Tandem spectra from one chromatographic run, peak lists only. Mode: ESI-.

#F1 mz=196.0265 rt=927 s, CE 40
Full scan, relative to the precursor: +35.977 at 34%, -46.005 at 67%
[176.0205,100]; [133.0100,96]; [132.0126,92]; [178.0167,52]; [59.0143,48]; [167.0704,45]

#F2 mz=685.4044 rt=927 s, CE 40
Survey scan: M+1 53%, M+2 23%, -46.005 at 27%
[381.1603,100]; [625.3828,58]; [363.1498,35]; [365.1302,6]; [441.1265,6]; [423.1158,6]; [459.1333,5]; [625.2759,4]; [381.2170,4]; [210.9573,4]; [270.9221,3]; [143.1324,3]; [481.3592,2]; [347.1166,2]; [199.7939,2]; [268.0110,2]; [201.0482,2]

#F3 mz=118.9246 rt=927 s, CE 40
[118.9246,100]; [101.9245,3]; [99.9261,2]

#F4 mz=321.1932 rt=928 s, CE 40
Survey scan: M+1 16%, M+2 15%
[321.1929,100]; [76.9704,43]; [303.1828,41]; [150.9896,8]; [287.1522,6]; [94.9811,6]; [221.2354,4]; [136.9750,4]

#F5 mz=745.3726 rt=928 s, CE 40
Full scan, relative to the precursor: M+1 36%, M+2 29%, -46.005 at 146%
[685.3489,100]; [501.0933,73]; [423.1115,19]; [269.7890,18]; [59.9114,16]; [135.8184,15]; [102.0751,15]; [105.0607,15]

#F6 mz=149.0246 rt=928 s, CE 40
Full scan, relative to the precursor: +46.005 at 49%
[68.3227,100]; [96.5989,92]; [126.1122,90]; [128.7239,87]; [60.4189,84]; [149.0229,77]

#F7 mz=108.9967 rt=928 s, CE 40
[76.9703,100]; [94.9808,31]; [108.9966,29]; [90.9864,5]; [60.9755,4]

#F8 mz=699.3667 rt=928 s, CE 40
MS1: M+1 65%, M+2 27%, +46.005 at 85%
[699.3651,100]; [455.1417,25]; [302.3096,19]; [639.3989,17]; [395.1764,15]; [302.2758,14]; [255.0699,10]; [60.9380,8]

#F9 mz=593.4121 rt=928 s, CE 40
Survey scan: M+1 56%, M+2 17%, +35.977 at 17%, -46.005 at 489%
[302.3064,100]; [465.1956,65]; [531.5409,61]; [302.2740,61]; [461.4218,57]

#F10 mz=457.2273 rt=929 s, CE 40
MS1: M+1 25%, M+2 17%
[115.9210,100]; [59.0140,18]; [302.2933,17]; [425.4012,10]

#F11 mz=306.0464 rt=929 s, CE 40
[288.0366,100]; [174.0247,93]; [175.0201,61]; [114.0148,37]; [101.1394,34]

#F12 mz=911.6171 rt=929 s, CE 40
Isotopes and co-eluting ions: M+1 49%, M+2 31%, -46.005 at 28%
[607.3773,100]; [848.6210,82]; [820.5555,64]; [251.7985,58]; [222.1122,53]; [210.2041,52]

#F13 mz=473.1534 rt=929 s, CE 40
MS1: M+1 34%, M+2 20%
[473.1518,100]; [423.1142,21]; [228.9300,20]; [459.1335,15]; [455.1412,14]; [270.9242,14]; [315.2844,8]; [456.3249,8]

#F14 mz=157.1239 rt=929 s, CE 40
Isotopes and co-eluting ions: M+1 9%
[157.1239,100]; [114.9345,23]

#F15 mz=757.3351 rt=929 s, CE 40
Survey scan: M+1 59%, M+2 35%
[115.9211,100]; [130.9448,32]; [302.2952,20]; [460.1582,12]; [581.9379,11]; [409.3380,11]; [373.7627,10]; [264.1935,10]

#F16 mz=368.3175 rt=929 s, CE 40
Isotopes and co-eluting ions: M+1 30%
[90.2145,100]; [302.2923,90]; [133.4696,87]; [274.6287,80]; [58.9079,76]; [229.4514,76]; [59.4465,70]

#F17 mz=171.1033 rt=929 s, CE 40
[171.1032,100]; [117.0567,9]

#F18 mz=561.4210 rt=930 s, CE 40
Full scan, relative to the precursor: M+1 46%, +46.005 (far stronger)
[561.4202,100]; [542.8555,15]; [283.8655,14]; [211.2213,13]; [55.0481,13]; [490.4423,12]; [83.8833,11]

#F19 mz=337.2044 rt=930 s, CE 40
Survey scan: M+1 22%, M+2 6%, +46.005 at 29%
[337.2074,100]; [305.1844,39]; [302.2773,9]; [302.3131,7]; [108.9967,6]; [323.1913,6]; [109.0129,5]; [190.7863,4]; [213.9405,4]; [139.9834,4]; [68.0197,4]

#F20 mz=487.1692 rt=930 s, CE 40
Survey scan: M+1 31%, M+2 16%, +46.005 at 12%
[487.1700,100]; [302.2755,27]; [302.3178,19]; [423.1188,16]; [455.1437,16]; [284.9380,13]; [354.0378,11]; [143.1885,11]; [338.6713,11]; [224.2117,10]

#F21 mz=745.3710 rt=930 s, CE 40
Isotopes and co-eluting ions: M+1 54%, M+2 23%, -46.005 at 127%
[685.3460,100]; [501.0923,49]; [473.2437,15]; [63.8242,15]

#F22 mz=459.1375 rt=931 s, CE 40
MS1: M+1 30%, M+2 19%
[459.1378,100]; [214.9146,29]; [423.1152,25]; [302.2851,18]; [441.1197,18]; [70.9050,14]; [112.9736,14]

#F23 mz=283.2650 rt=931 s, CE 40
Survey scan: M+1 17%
[283.2650,100]; [70.8154,1]

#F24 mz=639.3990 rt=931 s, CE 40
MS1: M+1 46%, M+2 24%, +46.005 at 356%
[395.1755,100]; [363.1494,34]; [639.3984,30]; [379.1453,6]; [224.9713,5]; [302.2936,4]; [623.3661,3]; [604.3376,3]; [222.7467,2]; [53.9926,2]; [196.1097,2]

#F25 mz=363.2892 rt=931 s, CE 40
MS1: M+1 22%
[309.2809,100]; [361.2381,49]; [327.2307,34]; [349.2755,26]; [260.7385,19]; [329.2495,19]; [107.9821,18]; [129.8933,18]

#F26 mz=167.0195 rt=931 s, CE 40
[147.0255,100]; [153.0035,31]; [134.9930,25]; [149.9763,25]; [115.9219,24]; [61.9960,21]

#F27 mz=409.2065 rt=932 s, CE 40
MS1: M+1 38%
[409.2040,100]; [116.9291,84]; [302.2816,72]; [99.9264,68]; [115.9208,45]; [114.8947,19]; [152.9958,17]; [78.9593,17]; [390.1819,15]; [350.4240,15]

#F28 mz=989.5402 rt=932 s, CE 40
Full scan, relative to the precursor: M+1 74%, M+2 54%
[501.0933,100]; [745.3198,27]; [302.2877,26]; [727.3058,22]; [589.7925,11]; [101.1390,10]; [433.5100,9]; [102.0499,9]; [83.9098,9]

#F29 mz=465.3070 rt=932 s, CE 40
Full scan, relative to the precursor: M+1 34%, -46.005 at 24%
[59.0140,100]; [429.5049,42]; [229.9768,39]; [80.9108,36]; [94.0314,35]; [293.2558,32]

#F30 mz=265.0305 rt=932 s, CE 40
[133.0096,100]; [265.0323,24]; [221.0249,21]; [96.9608,20]; [131.0142,19]; [142.9249,13]; [256.1357,10]; [74.9355,9]

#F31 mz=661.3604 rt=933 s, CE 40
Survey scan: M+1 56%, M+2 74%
[644.9280,100]; [495.5055,89]; [147.6382,86]; [205.5002,84]; [67.4163,78]; [55.2538,76]; [74.6057,74]

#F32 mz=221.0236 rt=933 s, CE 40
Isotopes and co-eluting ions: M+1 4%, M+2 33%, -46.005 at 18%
[221.0241,100]; [89.0025,11]; [52.9973,3]

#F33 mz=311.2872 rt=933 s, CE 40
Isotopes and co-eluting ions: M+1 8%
[311.2876,100]; [302.2811,7]; [223.0738,2]; [56.8973,2]; [87.9446,2]

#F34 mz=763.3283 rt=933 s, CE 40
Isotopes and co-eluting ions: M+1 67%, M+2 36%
[274.8815,100]; [501.0966,44]; [519.1060,24]; [206.8984,10]; [506.0501,10]

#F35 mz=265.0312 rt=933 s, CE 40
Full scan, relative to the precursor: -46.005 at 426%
[133.0096,100]; [265.0322,27]; [221.0245,25]; [131.0140,16]; [96.9602,14]; [108.9547,8]

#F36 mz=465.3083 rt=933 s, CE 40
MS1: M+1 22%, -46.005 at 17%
[302.2937,100]; [59.0142,66]; [136.6690,29]; [92.2054,23]; [353.5947,23]; [135.2564,22]; [88.8359,22]

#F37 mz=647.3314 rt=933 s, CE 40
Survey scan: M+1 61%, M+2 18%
[647.3315,100]; [302.3044,56]; [208.8669,42]; [566.6186,33]; [553.9867,31]; [601.5292,30]; [162.8636,28]

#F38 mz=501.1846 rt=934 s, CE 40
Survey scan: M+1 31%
[501.1798,100]; [493.2300,49]; [68.9420,47]; [68.9465,36]; [56.0657,36]

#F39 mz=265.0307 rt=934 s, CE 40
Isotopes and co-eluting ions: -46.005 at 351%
[133.0096,100]; [221.0249,25]; [265.0322,24]; [131.0137,16]; [96.9603,15]; [247.0235,12]; [185.9384,9]; [102.9723,8]

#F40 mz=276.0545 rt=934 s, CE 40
[131.0145,100]; [130.0177,95]; [276.0540,65]; [144.0334,61]; [145.0298,36]; [232.0490,28]

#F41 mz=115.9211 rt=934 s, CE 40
[115.9210,100]; [99.9261,40]; [100.9264,1]

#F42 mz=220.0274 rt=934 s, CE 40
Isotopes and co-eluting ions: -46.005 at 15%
[220.0273,100]; [89.0025,9]; [88.0062,5]; [143.9251,3]; [149.0845,2]; [87.0064,2]; [118.9246,2]; [80.9684,2]; [176.0200,2]; [146.9135,2]; [110.8787,2]

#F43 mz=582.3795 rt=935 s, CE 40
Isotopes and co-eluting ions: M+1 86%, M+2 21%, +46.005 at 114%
[508.3389,100]; [283.2650,84]; [302.2835,29]; [53.0253,22]

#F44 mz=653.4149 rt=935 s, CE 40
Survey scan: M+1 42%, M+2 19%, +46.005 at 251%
[409.1925,100]; [653.4149,36]; [360.8591,27]; [261.9344,24]; [131.0187,22]; [474.9366,21]; [51.0650,20]

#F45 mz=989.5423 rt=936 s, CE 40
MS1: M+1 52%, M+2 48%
[501.0939,100]; [727.2983,26]; [745.3093,24]; [302.2758,11]; [584.4979,10]; [265.7814,9]; [186.2208,9]; [289.2122,9]; [351.9708,8]

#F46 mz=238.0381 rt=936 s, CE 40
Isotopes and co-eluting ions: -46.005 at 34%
[59.0141,100]; [60.0175,23]; [149.0447,14]; [135.1306,13]

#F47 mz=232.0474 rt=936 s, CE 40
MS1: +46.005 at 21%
[232.0472,100]; [59.0141,60]; [142.9252,30]; [143.9258,23]; [62.9508,10]

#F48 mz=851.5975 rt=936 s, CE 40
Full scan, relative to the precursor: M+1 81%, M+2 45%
[607.3717,100]; [851.5908,51]; [591.3398,21]; [363.1503,17]; [623.9659,15]; [691.8744,14]; [465.5642,14]; [81.9528,14]; [270.7496,13]; [242.9162,11]

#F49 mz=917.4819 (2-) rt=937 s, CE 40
[917.4819,100]; [290.0888,22]; [1544.8931,14]; [1545.8705,6]; [142.0512,5]; [138.0571,4]; [154.0509,4]; [126.0560,3]; [1138.8983,3]; [581.1946,3]; [1005.1823,3]; [129.1144,3]; [496.8116,2]; [133.7823,2]; [150.4771,2]

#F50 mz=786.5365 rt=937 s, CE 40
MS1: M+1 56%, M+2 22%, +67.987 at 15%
[281.2496,100]; [302.2982,90]; [78.9592,69]; [699.4956,69]; [417.2392,61]; [152.9963,36]; [297.2609,27]; [302.2620,23]; [99.8867,23]; [264.7024,21]; [490.5720,21]

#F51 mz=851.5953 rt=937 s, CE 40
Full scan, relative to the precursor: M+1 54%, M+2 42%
[607.3715,100]; [851.5873,80]; [591.3364,38]; [363.1490,30]; [489.3928,27]; [203.2536,27]; [70.0114,20]

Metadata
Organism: Mus musculus
MS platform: Thermo Q Exactive HF hybrid Orbitrap
Sample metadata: strain: C57 (wild-type control for Shank3b); material: anterior cingulate cortex; genotype: wild type; chromatography: Reversed phase; Thermo Hypersil GOLD aQ (100 x 2.1mm,1.9um); treatment: WT; sample source: Anterior Cingulate Cortex
Dataset: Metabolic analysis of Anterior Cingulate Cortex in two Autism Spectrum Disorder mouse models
